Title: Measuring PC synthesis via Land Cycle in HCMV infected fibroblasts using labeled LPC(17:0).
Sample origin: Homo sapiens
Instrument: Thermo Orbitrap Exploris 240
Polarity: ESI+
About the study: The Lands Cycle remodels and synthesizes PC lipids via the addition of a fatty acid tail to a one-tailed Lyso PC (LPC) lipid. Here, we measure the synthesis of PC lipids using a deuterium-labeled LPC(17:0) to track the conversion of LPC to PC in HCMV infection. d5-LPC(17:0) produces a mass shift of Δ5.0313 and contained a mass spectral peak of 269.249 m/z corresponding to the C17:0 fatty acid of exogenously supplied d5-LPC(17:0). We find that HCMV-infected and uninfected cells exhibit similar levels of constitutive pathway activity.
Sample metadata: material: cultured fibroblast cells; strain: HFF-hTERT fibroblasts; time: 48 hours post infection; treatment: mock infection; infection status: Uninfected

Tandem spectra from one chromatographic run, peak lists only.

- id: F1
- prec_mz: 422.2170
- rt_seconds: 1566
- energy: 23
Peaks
51.7762	56
66.4503	40
88.9376	49
119.3784	44
139.0853	45
202.0890	100
293.5465	44
373.5822	42

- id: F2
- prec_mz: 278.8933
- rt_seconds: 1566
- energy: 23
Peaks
103.9420	47
200.0796	45
202.0658	100
202.0891	84
224.9352	52

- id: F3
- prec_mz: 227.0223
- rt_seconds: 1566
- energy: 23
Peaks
74.0406	100
99.0116	94
120.8476	97
144.0005	93

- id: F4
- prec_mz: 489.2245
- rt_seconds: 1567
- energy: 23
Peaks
96.0277	9
203.8948	8
208.8390	8
210.8664	7
342.2898	8
489.2244	100

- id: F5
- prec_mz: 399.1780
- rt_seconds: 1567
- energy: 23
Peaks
61.0489	2
61.9406	3
72.0547	2
268.8992	2
324.0716	2
399.1777	100

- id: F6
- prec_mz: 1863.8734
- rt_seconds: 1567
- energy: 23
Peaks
167.2357	54
202.0890	100
228.7758	56
373.6673	52
581.2216	58
659.9914	56
920.1799	52
1081.5310	59

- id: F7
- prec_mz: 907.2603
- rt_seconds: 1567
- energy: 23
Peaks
207.9986	50
236.9295	51
355.0695	100
430.0897	89

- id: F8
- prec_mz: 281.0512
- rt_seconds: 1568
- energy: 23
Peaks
60.9951	43
63.9075	47
98.9790	45
246.2156	47
281.0517	100

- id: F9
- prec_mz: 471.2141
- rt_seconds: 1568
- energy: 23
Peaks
65.0724	16
67.9679	18
68.0219	16
189.9153	18
201.7620	18
203.0849	80
258.8261	17
305.8388	18
356.9673	18
471.2151	100

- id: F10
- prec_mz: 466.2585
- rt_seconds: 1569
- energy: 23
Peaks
50.3890	88
51.8476	80
55.5959	91
58.1577	90
58.7928	84
123.6443	93
157.0399	91
176.1334	100
182.9379	83
194.2610	86
238.3067	84

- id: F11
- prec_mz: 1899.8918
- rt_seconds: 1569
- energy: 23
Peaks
155.8151	93
194.8146	90
354.5432	88
527.8812	99
539.2484	98
901.1447	100

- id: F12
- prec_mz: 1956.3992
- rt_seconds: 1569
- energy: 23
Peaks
202.0891	100
1389.9905	59

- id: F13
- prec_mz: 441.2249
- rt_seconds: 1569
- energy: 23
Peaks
235.8490	4
286.1978	5
287.7007	4
347.9482	4
366.9372	5
441.2248	100

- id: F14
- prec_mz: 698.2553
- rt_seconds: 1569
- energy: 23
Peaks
78.9792	86
80.9477	100
281.2217	84
309.3084	82
333.0238	89

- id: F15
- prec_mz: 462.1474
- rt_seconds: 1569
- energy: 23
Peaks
51.9468	71
94.1243	74
207.9375	90
226.8616	100
324.8013	86

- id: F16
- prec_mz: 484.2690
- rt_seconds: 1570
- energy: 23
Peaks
53.5012	50
110.3542	49
156.2327	44
161.5721	43
248.7763	51
382.5484	43
484.2750	100

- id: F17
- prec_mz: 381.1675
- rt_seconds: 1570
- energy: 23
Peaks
51.7167	7
54.1680	6
55.6465	7
64.1265	7
73.5068	6
74.9151	7
102.3829	7
145.5292	9
152.7410	7
202.0891	15
223.5302	7
381.1669	100

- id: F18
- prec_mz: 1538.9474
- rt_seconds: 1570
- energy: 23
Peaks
191.5078	59
202.0889	100
260.6046	54
267.2755	54
278.5784	47
279.7019	54
344.2722	58
485.4684	54
583.2762	50
585.9637	56
618.1389	50
1025.0273	58
1366.1277	53

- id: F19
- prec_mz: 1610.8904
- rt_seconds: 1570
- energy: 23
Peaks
154.6015	77
157.7548	78
175.8472	80
210.9472	79
242.1458	100
242.5135	74
282.2145	82
491.2616	87
698.9836	94
737.1781	79
752.0643	79
1227.8800	83
1454.0377	81

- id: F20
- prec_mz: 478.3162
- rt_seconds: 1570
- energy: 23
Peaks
53.8600	91
56.0064	87
72.2837	88
72.8675	91
78.5835	99
82.4600	85
104.3000	83
105.7342	82
108.1705	86
110.4412	76
114.2772	88
125.2278	100
127.7627	83
170.8182	88
185.2882	86
189.4845	88
216.0111	94

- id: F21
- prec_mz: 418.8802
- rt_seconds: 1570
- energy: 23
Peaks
73.0966	79
108.1312	84
115.0763	88
290.9868	100
362.3043	83

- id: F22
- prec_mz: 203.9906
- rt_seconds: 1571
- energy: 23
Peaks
61.7312	15
66.8469	15
69.2538	18
76.0262	15
77.6167	15
203.9906	100

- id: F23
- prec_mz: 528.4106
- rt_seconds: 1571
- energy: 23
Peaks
98.0823	100
183.8552	89
252.0189	93
406.1297	94

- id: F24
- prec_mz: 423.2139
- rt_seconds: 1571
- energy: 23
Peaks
83.0991	10
88.9781	11
110.9595	9
130.9852	9
202.0659	14
220.0817	9
407.4169	9
423.2138	100

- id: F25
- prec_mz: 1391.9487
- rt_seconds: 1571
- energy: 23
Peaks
156.1482	80
186.1241	88
189.8312	89
282.0312	78
353.4312	93
421.9478	77
1105.3477	100

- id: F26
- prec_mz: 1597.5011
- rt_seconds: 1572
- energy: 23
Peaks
217.5275	96
231.9142	82
319.4103	100
624.5046	95
900.9923	100

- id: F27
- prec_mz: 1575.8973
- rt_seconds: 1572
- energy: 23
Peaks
168.3264	63
202.0889	100
203.7255	68
220.0385	64
266.7910	68
273.4836	70
300.7756	68
379.1528	67
464.8744	63
1146.4078	76

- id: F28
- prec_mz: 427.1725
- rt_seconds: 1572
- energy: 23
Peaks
63.0395	22
102.0248	23
180.9115	21
335.6838	24
370.3824	24
393.4111	21
427.1728	100

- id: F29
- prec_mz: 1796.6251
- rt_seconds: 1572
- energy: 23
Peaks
202.0890	100
244.9247	55
631.1362	54
647.4045	59
1166.9890	60

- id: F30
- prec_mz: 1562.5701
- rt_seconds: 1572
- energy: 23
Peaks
202.0660	84
202.0891	100
243.3145	63
243.6736	72
329.9042	59
373.4233	67
423.8070	59
477.2389	63
677.3055	62
1097.4711	67
1104.7125	70

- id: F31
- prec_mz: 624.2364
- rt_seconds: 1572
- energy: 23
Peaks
69.9870	55
100.9313	50
132.0073	45
138.9630	49
160.0130	54
202.0891	100
239.0953	94
306.9327	59
543.1943	55

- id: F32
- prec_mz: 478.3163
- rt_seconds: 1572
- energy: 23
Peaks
52.2965	88
65.5444	87
76.3709	83
90.4958	89
103.4328	95
109.4378	82
146.1150	87
270.4725	94
295.6671	100
353.7567	84

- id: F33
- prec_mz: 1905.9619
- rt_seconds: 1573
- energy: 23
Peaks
202.0890	100
279.2252	46
331.3147	55
341.5863	53
430.9142	49
466.1626	65
689.6036	50
842.1077	56

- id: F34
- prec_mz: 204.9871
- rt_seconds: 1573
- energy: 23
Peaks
88.9781	23
170.9553	10
202.0890	22
204.9869	100

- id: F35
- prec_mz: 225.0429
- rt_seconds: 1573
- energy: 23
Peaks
60.0423	37
65.0095	40
69.9143	35
82.0291	41
100.8788	42
118.0475	44
159.9464	44
202.0657	61
225.0433	100

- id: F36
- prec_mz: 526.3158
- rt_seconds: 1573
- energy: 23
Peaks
69.0975	49
88.9780	54
202.0891	100
206.9159	49
275.9424	53
401.7160	50
411.0951	47
475.1949	50

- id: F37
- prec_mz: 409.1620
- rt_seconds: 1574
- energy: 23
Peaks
56.7611	17
64.7527	18
65.2713	18
71.2848	19
73.4762	17
82.4516	18
86.7689	16
97.2325	16
98.8434	18
127.4822	19
133.4709	19
165.5514	21
409.1620	100

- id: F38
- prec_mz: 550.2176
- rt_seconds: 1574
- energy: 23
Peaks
104.0270	100
108.0867	76
133.0488	84
250.2274	78
263.1243	85
321.2429	81

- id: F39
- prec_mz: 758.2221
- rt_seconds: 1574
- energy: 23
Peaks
149.0451	11
167.0555	12
221.0846	14
223.0656	6
225.0420	7
239.0810	5
239.0953	23
281.0508	30
295.1036	12
299.0618	100
314.0314	6
355.0704	50
359.0284	41
415.0367	41
429.0887	65
503.1068	70
542.3499	6
758.2183	6

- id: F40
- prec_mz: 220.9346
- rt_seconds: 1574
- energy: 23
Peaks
54.0239	23
77.2872	21
90.9767	100
95.4670	23
104.4562	24
109.4403	23

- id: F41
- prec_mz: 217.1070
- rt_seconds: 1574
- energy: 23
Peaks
66.9835	19
79.0830	19
85.0583	17
127.9520	20
155.0703	42
217.1064	100

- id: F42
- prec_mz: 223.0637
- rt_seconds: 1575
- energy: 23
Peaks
54.9440	13
66.8885	13
187.9005	15
197.7636	12
223.0639	100

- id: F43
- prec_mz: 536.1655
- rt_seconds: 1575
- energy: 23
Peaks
56.9977	23
64.0838	31
67.0652	25
281.0510	35
299.0620	100
357.3453	24
415.0372	32
420.2056	28
503.1056	53

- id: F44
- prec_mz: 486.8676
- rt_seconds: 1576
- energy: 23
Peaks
110.1172	100
151.9809	83
170.8652	89
344.0964	95

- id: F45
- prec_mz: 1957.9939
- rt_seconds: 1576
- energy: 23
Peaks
156.0307	73
311.0696	82
536.6311	74
714.8564	83
720.8506	76
979.3415	81
1042.5563	89
1718.7333	100

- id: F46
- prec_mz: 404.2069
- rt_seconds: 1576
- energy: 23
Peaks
54.4236	95
65.8049	100
74.6696	88
190.3251	94

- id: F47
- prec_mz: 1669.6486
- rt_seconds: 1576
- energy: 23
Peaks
184.6164	47
189.8496	49
202.0658	86
202.0889	100
267.2510	53
300.3037	48
363.3402	57
562.4169	57
676.2012	50
752.4458	64
837.4464	54
936.0468	54
989.0021	60

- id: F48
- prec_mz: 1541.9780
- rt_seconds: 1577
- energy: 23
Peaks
150.0159	93
160.9451	81
190.2016	80
193.4398	72
202.7804	96
210.0199	82
214.6282	81
415.7940	100
478.8321	93

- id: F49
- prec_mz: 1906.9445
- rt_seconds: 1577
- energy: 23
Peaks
150.5280	61
181.4966	63
202.0889	100
235.7887	62
251.8647	63
272.6463	64
278.9448	56
309.4967	73
367.9833	72
615.2327	60
785.5162	62
1390.4771	74

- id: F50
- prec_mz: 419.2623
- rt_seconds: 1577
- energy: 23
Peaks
70.9448	97
94.8810	100
112.8973	89
162.2012	98
293.6909	87
305.1769	85
307.9895	90

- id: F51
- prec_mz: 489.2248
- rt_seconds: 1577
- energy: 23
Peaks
161.0831	6
332.0325	7
440.0913	6
452.4838	6
460.8506	6
489.2249	100

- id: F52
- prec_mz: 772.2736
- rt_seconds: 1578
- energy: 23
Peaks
90.0649	51
190.2307	49
202.0889	100
220.9614	51
239.0958	56
307.1139	53
369.1230	59
381.9778	55
646.7651	56
730.5019	56

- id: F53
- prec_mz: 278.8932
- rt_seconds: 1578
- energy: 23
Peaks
50.5740	84
59.7251	93
72.3282	89
178.0943	100

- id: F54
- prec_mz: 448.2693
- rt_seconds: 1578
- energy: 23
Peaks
72.0739	97
81.0611	84
133.9999	84
162.9629	82
290.8672	93
356.6786	100

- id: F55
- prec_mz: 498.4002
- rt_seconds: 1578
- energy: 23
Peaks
72.5868	79
84.3718	89
84.7719	100
90.1405	79
94.3739	93
119.4719	75
133.4358	84
142.9626	81
195.7278	80
425.4106	91

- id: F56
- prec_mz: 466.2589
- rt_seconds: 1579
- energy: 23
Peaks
57.8591	87
60.2582	78
61.7748	86
180.2711	80
184.4463	74
218.6806	86
225.1800	86
236.3969	75
239.6885	86
320.2008	100
330.5841	79
382.0543	85

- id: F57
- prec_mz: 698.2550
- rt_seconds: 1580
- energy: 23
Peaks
80.9477	52
173.9557	56
239.0947	79
295.1029	94
369.1227	100
383.3310	50
427.7650	55
443.7887	54

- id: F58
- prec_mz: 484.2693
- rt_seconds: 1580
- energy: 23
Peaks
93.0131	25
181.1527	26
285.8422	25
308.2880	29
311.2603	27
339.0108	25
402.0575	26
484.2742	100

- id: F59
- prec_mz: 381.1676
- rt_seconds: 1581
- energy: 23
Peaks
58.0793	5
237.2408	5
354.4211	5
381.1673	100

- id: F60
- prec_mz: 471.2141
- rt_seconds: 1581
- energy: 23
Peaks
59.0809	13
124.9590	15
127.1597	13
191.9899	13
202.0658	23
284.7631	13
324.2301	14
471.2148	100

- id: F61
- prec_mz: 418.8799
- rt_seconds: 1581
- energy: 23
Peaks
137.0486	95
178.2244	93
208.0275	100
330.2462	99
363.1743	99
399.3950	94

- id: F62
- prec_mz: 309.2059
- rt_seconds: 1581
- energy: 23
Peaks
57.9483	81
205.0236	100
252.0402	77
309.2040	72

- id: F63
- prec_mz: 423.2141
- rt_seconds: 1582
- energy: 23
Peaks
53.9468	4
86.8734	4
126.1424	5
140.0712	5
174.1310	4
269.2029	5
423.2139	100
